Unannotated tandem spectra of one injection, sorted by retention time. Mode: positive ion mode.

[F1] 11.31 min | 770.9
strong (>30%): 227.0 362.9 498.9 430.9
medium (5-30%): 566.9 634.9 159.0 353.3 770.9 128.9 294.9 488.2 123.0 172.4 360.2 466.5 670.0 700.5 499.9 633.5 635.9 702.9 356.2 650.9 767.6 102.2 130.6 441.3

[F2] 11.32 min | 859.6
strong (>30%): 441.3
medium (5-30%): 227.0 442.3 438.5 159.0 441.4 320.9 520.1 601.5 165.1 243.9 363.0 430.9 85.2 307.2 107.0 228.8 252.9 583.3 342.2 382.3 790.8 845.6 309.9 499.9 316.2 443.3 584.9

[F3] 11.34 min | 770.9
strong (>30%): 227.0 566.9 498.9 159.0
medium (5-30%): 430.9 362.9 634.9 294.9 441.3 702.9 499.9 263.1 431.9 471.1 228.0 217.1 661.9 705.1 418.7 402.8 409.8 437.8 635.9 216.9 424.3 567.9 570.9 727.5

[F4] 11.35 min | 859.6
strong (>30%): 441.3
medium (5-30%): 442.3 227.0 159.0 315.2 443.3 301.2 305.2 812.8 839.3 176.8 430.9 440.2 294.9 371.6 439.5 149.0 789.5 443.1 523.6 695.6 711.1 388.2 447.9 530.4 542.9 227.9 584.9

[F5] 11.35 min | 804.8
strong (>30%): 227.0 362.9
medium (5-30%): 430.9 294.9 566.9 431.9 634.9 296.3 734.8 746.0 802.9 622.7 224.7 405.3 531.9 736.7 607.5 301.2 498.9 666.8 193.2 258.1 651.7 441.3 441.3 467.2 146.1 229.0

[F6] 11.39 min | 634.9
strong (>30%): 362.9 227.0 430.9 159.0
medium (5-30%): 569.4 498.9 431.9 631.4 457.3 240.2 327.9 52.5 141.6 441.3 350.8 536.6 570.4 159.0 499.9 268.3 566.9 634.9 322.1 502.9 587.5 633.1 363.9 599.4

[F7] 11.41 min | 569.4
strong (>30%): 227.0 569.4 362.9
medium (5-30%): 159.0 294.9 430.9 567.6 434.9 564.7 84.5 201.0 432.9 282.2 523.7 569.8 530.6 529.9 119.9 332.0 282.3 312.3 345.2 364.9 405.2 296.0 296.3 530.5 441.3

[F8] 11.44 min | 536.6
strong (>30%): 536.6
medium (5-30%): 284.3 256.3 534.3 494.0 428.3 495.4 441.3 451.8 57.2 263.1 284.3 533.3 280.3 318.0 352.8 363.0 200.9 315.2 489.8 306.2 353.8 219.0 483.5 534.3 128.9 282.3 468.2

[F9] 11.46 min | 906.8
strong (>30%): 227.0
medium (5-30%): 362.9 634.9 498.9 904.6 566.9 770.8 702.9 430.9 587.3 903.6 159.0 115.0 226.4 646.9 839.5 656.5 296.9 636.9 722.3 838.8 283.3 379.9 228.0 437.2 441.3 613.2 661.3

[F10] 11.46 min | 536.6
strong (>30%): 536.6
medium (5-30%): 284.3 534.5 441.3 494.5 534.4 226.9 336.8 282.3 534.6 494.4 504.8 354.8 420.8 388.9 502.9 404.2 536.8 489.8 533.3 336.9 453.8 241.6 286.3 380.2 490.8 290.8 430.9

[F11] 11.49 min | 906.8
strong (>30%): 227.0 634.9
medium (5-30%): 770.8 566.9 702.9 362.9 159.0 430.9 420.9 838.9 827.4 904.5 294.0 839.5 575.3 735.5 109.1 226.8 856.2 339.1 607.3 243.9 296.9 785.8 146.1 221.1 228.0 545.9

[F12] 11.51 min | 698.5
strong (>30%): 430.9 227.0 566.9 698.5
medium (5-30%): 498.9 159.0 362.9 634.9 420.9 530.8 696.7 431.9 562.4 491.6 134.6 698.6 294.9 567.9 633.4 698.3 277.1 389.9 460.0 628.9 669.5 695.5 695.6 309.2

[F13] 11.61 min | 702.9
strong (>30%): 227.0 430.9 159.0
medium (5-30%): 362.9 498.9 634.9 699.5 699.0 566.9 699.6 229.0 294.9 331.9 185.0 301.2 701.0 431.9 81.3 157.0 569.4 700.0 332.3 514.7 524.8 635.8 111.1 700.5 124.6

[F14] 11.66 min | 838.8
strong (>30%): 227.0 702.9 634.9 430.9 566.9 362.9 498.9
medium (5-30%): 770.8 294.9 838.6 228.0 703.9 159.0 363.9 635.9 567.9 771.9 838.8 291.2 499.9 721.8 697.9 704.9 719.8 836.7 272.3 638.6 164.0

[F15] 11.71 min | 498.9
strong (>30%): 227.0
medium (5-30%): 362.9 159.0 228.0 229.0 274.2 430.9 453.4 154.4 161.0 496.3 144.3 320.9 367.0 227.1
weak (<5%): 364.8 496.8 360.3 497.3 431.9 495.6 128.1 363.9 495.8

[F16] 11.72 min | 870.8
strong (>30%): 227.0
medium (5-30%): 593.3 159.0 566.9 498.9 592.3 430.9 362.9 592.8 703.9 431.9 595.3 441.5 294.9 868.6 870.6 867.6 201.0 320.9 421.8 209.2 736.5 802.9 352.8 534.3 814.6 218.8 483.3

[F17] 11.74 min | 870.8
strong (>30%): 227.0
medium (5-30%): 566.9 430.9 594.3 159.0 593.3 362.9 228.0 533.3 592.3 867.6 867.6 498.9 108.5 226.2 112.8 200.1 369.2 736.8 676.8 801.2 431.9 794.5 871.1 634.9 866.7 870.6 567.9

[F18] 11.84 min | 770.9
strong (>30%): 227.0 430.9 498.9 566.9
medium (5-30%): 159.0 634.9 362.9 702.9 770.9 567.9 621.9 334.6 203.8 200.9 420.9 691.0 294.9 299.9 361.0 629.4 132.3 228.0 229.0 351.2 356.2 562.6 350.2 363.9

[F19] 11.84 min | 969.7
strong (>30%): 227.0 969.7 430.9
medium (5-30%): 362.9 657.5 335.2 685.5 770.8 838.8 658.5 634.9 446.6 702.9 448.9 599.4 277.2 883.3 781.7 892.8 308.2 159.0 567.8 659.5 838.3 226.9 566.6 227.9 498.9

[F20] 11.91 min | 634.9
strong (>30%): 227.0 362.9 430.9 159.0
medium (5-30%): 363.9 498.9 569.4 431.9 228.0 499.9 566.9 570.4 160.0 241.3 157.0 215.7 243.9 298.9 385.9 467.3 434.9 316.7 220.1 229.0 254.2 282.3 416.9 632.4

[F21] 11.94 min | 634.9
strong (>30%): 227.0 362.9 430.9 159.0 294.9
medium (5-30%): 498.9 570.4 569.4 431.9 228.0 363.9 482.5 371.2 566.9 91.0 68.3 93.9 229.0 256.3 263.1 322.8 500.1 634.9 310.3 598.4 632.6 153.1 296.3

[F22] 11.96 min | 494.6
strong (>30%): 494.6 227.0
medium (5-30%): 294.9 159.0 430.9 362.9
weak (<5%): 133.3 158.0 492.7 335.1

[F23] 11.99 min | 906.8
strong (>30%): 227.0 362.9 770.9 702.9
medium (5-30%): 634.9 498.9 159.0 566.9 494.6 430.9 704.9 228.0 294.9 431.9 363.9 839.5 635.9 838.8 498.9 780.6 840.6 771.9 157.0 675.5 329.2 388.1 442.8 538.2

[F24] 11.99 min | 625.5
strong (>30%): 625.5
medium (5-30%): 227.0 625.6 159.0 352.9 340.4 600.5 311.3 483.3 622.7 581.5 285.1 583.5 520.6 298.9 283.3 354.9 216.9 217.1 231.0 247.4 373.2 303.8 371.2 352.8 430.2 625.3 332.9

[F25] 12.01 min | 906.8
strong (>30%): 227.0 362.9 634.9
medium (5-30%): 702.9 228.0 159.0 770.9 838.9 498.9 520.2 430.9 631.3 771.8 906.8 677.6 540.9 708.5 277.2 363.0 524.8 74.7 355.3 651.5 676.6 465.2 709.1 373.2 315.4

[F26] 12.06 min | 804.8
strong (>30%): 227.0 430.9 634.9 566.9
medium (5-30%): 362.9 498.9 146.1 499.9 770.9 159.0 569.4 669.2 801.5 431.9 633.8 684.9 802.7 257.1 737.5 154.8 716.9 573.2 161.0 289.1 802.6 83.1 303.0 420.9

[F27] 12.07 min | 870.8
strong (>30%): 227.0 430.9
medium (5-30%): 566.9 593.3 702.9 362.9 498.9 56.0 867.6 169.0 830.8 124.1 160.0 871.1 305.0 228.0 297.0 535.3 560.2 159.0 786.8 592.3 121.0 266.0 328.0 556.9 594.3 642.3

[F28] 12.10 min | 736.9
strong (>30%): 227.0 430.9
medium (5-30%): 159.0 362.9 634.9 566.9 352.8 498.9 226.5 734.8 204.1 319.2 263.1 599.8 736.5 189.0 736.7 219.2 377.0 566.2 178.1 264.9 294.9 91.0 363.0 514.9 498.8 214.3

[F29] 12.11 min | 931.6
strong (>30%): 931.6 227.0 565.3
medium (5-30%): 653.3 566.3 607.3 498.9 567.3 845.6 844.6 814.4 441.3 324.1 564.1 159.0 362.9 564.5 634.9 846.6 898.0 456.9 68.8 430.9 606.2 928.7 929.9 519.2 484.2

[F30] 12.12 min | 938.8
strong (>30%): 227.0 362.9
medium (5-30%): 498.9 634.9 294.9 430.9 702.9 522.6 159.0 885.7 566.9 482.2 456.1 537.2 502.7 770.9 267.1 938.5 97.2 892.6 216.9 229.0 446.9 201.3 522.7 523.6 635.9 736.9

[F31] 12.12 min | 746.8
strong (>30%): 709.4 710.4
medium (5-30%): 746.8 711.4 226.9 693.4 744.8 430.9 159.0 654.3 610.9 122.4 472.9 437.3 178.7 389.0 622.2 713.9 704.4 419.0 498.9 709.0 744.6 476.9 540.9 492.5 650.4 277.1

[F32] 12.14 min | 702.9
strong (>30%): 430.9 227.0 362.9 159.0 498.9
medium (5-30%): 431.9 634.9 294.9 499.9 345.2 566.9 227.9 700.8 289.1 126.6 474.7 569.4 233.1 501.0 685.7 699.5 417.2 569.4 208.4 434.8 570.4 595.3 641.3

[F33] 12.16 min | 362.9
strong (>30%): 227.0 159.0
medium (5-30%): 360.2 361.2 160.0 361.2
weak (<5%): 363.2 228.0

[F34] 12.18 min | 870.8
strong (>30%): 227.0 430.9 566.9
medium (5-30%): 567.9 867.7 498.9 593.3 838.9 468.9 587.6 638.9 294.9 431.9 477.3 614.6 592.3 305.2 307.0 594.3 379.9 866.7 870.6 159.0 189.0 327.2 48.3 362.9 534.4

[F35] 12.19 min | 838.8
strong (>30%): 227.0 702.9
medium (5-30%): 430.9 566.9 159.0 498.9 634.9 362.9 704.9 294.9 431.9 770.8 567.9 838.8 227.0 301.2 639.6 430.8 229.0 233.0 238.0 263.2
weak (<5%): 363.9 635.9 122.6 401.0 437.2 696.6

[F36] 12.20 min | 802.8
strong (>30%): 227.0 430.9 146.1
medium (5-30%): 159.0 362.9 498.9 802.8 500.9 222.0 146.0 566.9 366.9 294.9 666.9 686.4 339.1 496.9 698.6 136.1 515.4 91.0 178.7 191.0 293.0 322.9 340.3 802.7 347.1

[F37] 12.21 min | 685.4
strong (>30%): 685.4
weak (<5%): 227.0

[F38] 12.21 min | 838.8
strong (>30%): 227.0
medium (5-30%): 566.9 362.9 430.9 702.9 634.9 159.0 770.9 838.7 498.9 703.9 771.9 174.1 119.1 175.1 229.0 266.1 331.2 93.8 722.3 291.2 639.5 705.9 89.5
weak (<5%): 228.0 364.9 168.7 420.8

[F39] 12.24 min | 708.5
strong (>30%): 495.3 663.5 551.3 708.5 496.3
medium (5-30%): 552.3 439.2 664.5 227.0 608.4 607.4 665.5 383.1 497.3 705.4 362.9 554.3 599.1 674.3 421.4 706.4 441.0 254.0 551.5 345.2 407.3 224.9
weak (<5%): 431.9

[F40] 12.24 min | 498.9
strong (>30%): 227.0
medium (5-30%): 159.0 362.9 496.6 229.0 228.0 430.9 294.9 495.6

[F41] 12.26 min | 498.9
strong (>30%): 227.0
medium (5-30%): 159.0 362.9 294.9 228.0 495.6

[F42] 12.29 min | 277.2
strong (>30%): 277.2 277.1
medium (5-30%): 237.1 236.1 251.9 236.7 275.1 168.6 255.1 275.2 142.0 161.0 201.1 254.1 162.9 228.2

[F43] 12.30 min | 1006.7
strong (>30%): 227.0
medium (5-30%): 362.9 770.9 702.9 294.9 430.9 735.8 159.0 566.9 974.8 108.0 360.4 556.8 902.3 634.9 940.8 107.9 517.1 201.0 348.3 976.5 570.8 907.4 1004.7 153.1 271.2 734.8 738.2

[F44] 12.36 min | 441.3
strong (>30%): 441.3
medium (5-30%): 227.0 441.2 280.4 370.2
weak (<5%): 286.3 373.0 439.3 212.2 401.0 439.5 212.7 217.8 371.2 420.4 371.8 315.2 438.5

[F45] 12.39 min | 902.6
strong (>30%): 227.0 902.6
medium (5-30%): 362.9 702.9 430.9 770.8 159.0 634.9 498.9 566.9 623.3 899.7 624.3 605.3 606.3 902.7 240.1 698.3 624.4 91.0 293.1 240.1 343.2 803.5 210.2 838.8 607.3 134.4

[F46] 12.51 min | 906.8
strong (>30%): 227.0
medium (5-30%): 362.9 702.9 634.9 430.9 770.8 498.9 838.8 566.9 294.9 159.0 903.6 704.9 902.6 699.1 361.2 91.0 175.0 296.6 505.8 494.6 195.1 521.3 607.7 885.6 228.0 605.3 298.9

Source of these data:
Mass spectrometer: maXis
Run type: blank
Method: LC-ESI-qToF MS/MS, maXis
Data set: Cyanobacteria
